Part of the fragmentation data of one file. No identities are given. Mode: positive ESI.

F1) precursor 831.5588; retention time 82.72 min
major (above 20% of base peak):
184.072 / 831.553
minor (below 20%):
185.075 / 496.337 / 814.552

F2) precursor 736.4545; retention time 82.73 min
major (above 20% of base peak):
86.096 / 184.072 / 553.383 / 677.374 / 736.447
minor (below 20%):
45.035 / 146.980 / 165.090 / 393.102 / 678.373 / 704.477

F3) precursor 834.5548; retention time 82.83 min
major (above 20% of base peak):
184.072 / 651.459 / 775.448 / 834.567
minor (below 20%):
86.097 / 185.078 / 596.376 / 776.452 / 816.562

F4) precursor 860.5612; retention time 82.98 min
major (above 20% of base peak):
184.072 / 677.473 / 801.465 / 842.588
minor (below 20%):
86.096 / 802.474 / 806.557 / 843.587

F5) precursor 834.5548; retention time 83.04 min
major (above 20% of base peak):
86.097 / 184.072 / 651.457 / 775.451 / 776.455
minor (below 20%):
109.099 / 124.998 / 185.077 / 282.256 / 451.371 / 517.238 / 613.482 / 652.461 / 676.450 / 785.245 / 798.531 / 816.566 / 817.557

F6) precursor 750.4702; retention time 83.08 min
major (above 20% of base peak):
567.400 / 691.392 / 750.466
minor (below 20%):
86.096 / 184.073 / 692.395

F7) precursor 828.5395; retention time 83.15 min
major (above 20% of base peak):
828.535
minor (below 20%):
86.096 / 146.981 / 184.072 / 305.041 / 305.209 / 557.376 / 627.457 / 645.473 / 681.372 / 740.444 / 741.444 / 751.451 / 769.461 / 770.472 / 792.543 / 796.547 / 810.534

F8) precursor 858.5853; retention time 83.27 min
major (above 20% of base peak):
184.072 / 840.570 / 858.581
minor (below 20%):
60.081 / 675.454 / 799.454 / 822.564 / 841.571

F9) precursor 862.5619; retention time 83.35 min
major (above 20% of base peak):
184.072 / 862.565
minor (below 20%):
86.096 / 185.072 / 186.076 / 679.486 / 704.466 / 803.479 / 826.527 / 826.590 / 844.594

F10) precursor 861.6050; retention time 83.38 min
major (above 20% of base peak):
184.072 / 843.589 / 861.599
minor (below 20%):
185.076 / 678.474 / 679.485 / 703.471 / 802.469 / 825.583

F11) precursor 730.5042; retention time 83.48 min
major (above 20% of base peak):
184.072 / 730.500
minor (below 20%):
60.081

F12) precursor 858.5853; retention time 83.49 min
major (above 20% of base peak):
184.073 / 858.581
minor (below 20%):
522.353 / 799.456 / 840.573

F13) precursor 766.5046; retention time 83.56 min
major (above 20% of base peak):
184.072 / 766.502
minor (below 20%):
86.096 / 308.290 / 583.437 / 707.423

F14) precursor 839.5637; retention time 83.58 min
major (above 20% of base peak):
184.072 / 821.548 / 839.562
minor (below 20%):
185.074 / 711.473 / 713.451 / 780.488 / 803.541 / 804.553 / 822.560

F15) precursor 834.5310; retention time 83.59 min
major (above 20% of base peak):
775.449 / 834.525
minor (below 20%):
43.041 / 56.049 / 86.096 / 184.072 / 357.201 / 369.155 / 651.457 / 652.470 / 776.452 / 781.589 / 802.528 / 816.557

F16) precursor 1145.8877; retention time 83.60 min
major (above 20% of base peak):
165.090 / 429.371 / 430.374 / 550.390 / 551.394
minor (below 20%):
166.093 / 552.391

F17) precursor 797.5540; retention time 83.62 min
major (above 20% of base peak):
184.072 / 779.541
minor (below 20%):
185.076 / 780.544 / 797.554

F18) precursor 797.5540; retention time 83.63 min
major (above 20% of base peak):
184.072 / 779.540
minor (below 20%):
185.075 / 762.540 / 780.546 / 797.546

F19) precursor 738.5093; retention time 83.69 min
major (above 20% of base peak):
44.050 / 165.090 / 310.140 / 738.504
minor (below 20%):
184.072 / 311.141 / 429.373

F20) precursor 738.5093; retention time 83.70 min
major (above 20% of base peak):
44.050 / 165.090 / 310.139 / 738.505
minor (below 20%):
148.112 / 184.071 / 429.372

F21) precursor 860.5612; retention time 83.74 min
major (above 20% of base peak):
86.096 / 184.072 / 677.472 / 801.464 / 842.589
minor (below 20%):
678.473 / 742.497 / 802.469 / 806.576 / 843.585

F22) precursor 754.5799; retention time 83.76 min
major (above 20% of base peak):
44.050 / 165.091 / 252.174 / 754.574
minor (below 20%):
184.072 / 326.209 / 429.371 / 472.413 / 680.542

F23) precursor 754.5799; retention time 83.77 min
major (above 20% of base peak):
44.050 / 165.090 / 184.072 / 252.174 / 754.574
minor (below 20%):
326.209 / 429.369 / 472.414 / 680.540

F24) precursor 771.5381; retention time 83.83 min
major (above 20% of base peak):
184.073 / 753.525
minor (below 20%):
185.075 / 754.534 / 771.533

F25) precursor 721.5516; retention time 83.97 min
major (above 20% of base peak):
184.072
minor (below 20%):
104.105 / 703.534 / 721.547

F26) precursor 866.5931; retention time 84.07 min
major (above 20% of base peak):
184.072 / 830.564 / 848.577 / 866.598
minor (below 20%):
86.096 / 104.107 / 807.457 / 807.503 / 831.564 / 849.577

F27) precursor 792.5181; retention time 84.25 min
major (above 20% of base peak):
184.072 / 733.439 / 792.514
minor (below 20%):
86.097 / 310.305 / 609.448 / 610.450 / 734.447

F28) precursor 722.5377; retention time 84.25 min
major (above 20% of base peak):
104.107 / 184.073 / 722.530
minor (below 20%):
44.051 / 118.123 / 258.108 / 443.254 / 461.262 / 504.304 / 538.203 / 704.514

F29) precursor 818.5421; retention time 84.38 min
major (above 20% of base peak):
86.096 / 184.072 / 635.462 / 759.454 / 800.577
minor (below 20%):
760.458 / 801.574

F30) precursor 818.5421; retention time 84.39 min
major (above 20% of base peak):
184.072 / 635.462 / 759.455 / 800.570
minor (below 20%):
86.096 / 760.458

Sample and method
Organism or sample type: Homo sapiens
Mass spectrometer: 6545 Q-TOF LC/MS
Study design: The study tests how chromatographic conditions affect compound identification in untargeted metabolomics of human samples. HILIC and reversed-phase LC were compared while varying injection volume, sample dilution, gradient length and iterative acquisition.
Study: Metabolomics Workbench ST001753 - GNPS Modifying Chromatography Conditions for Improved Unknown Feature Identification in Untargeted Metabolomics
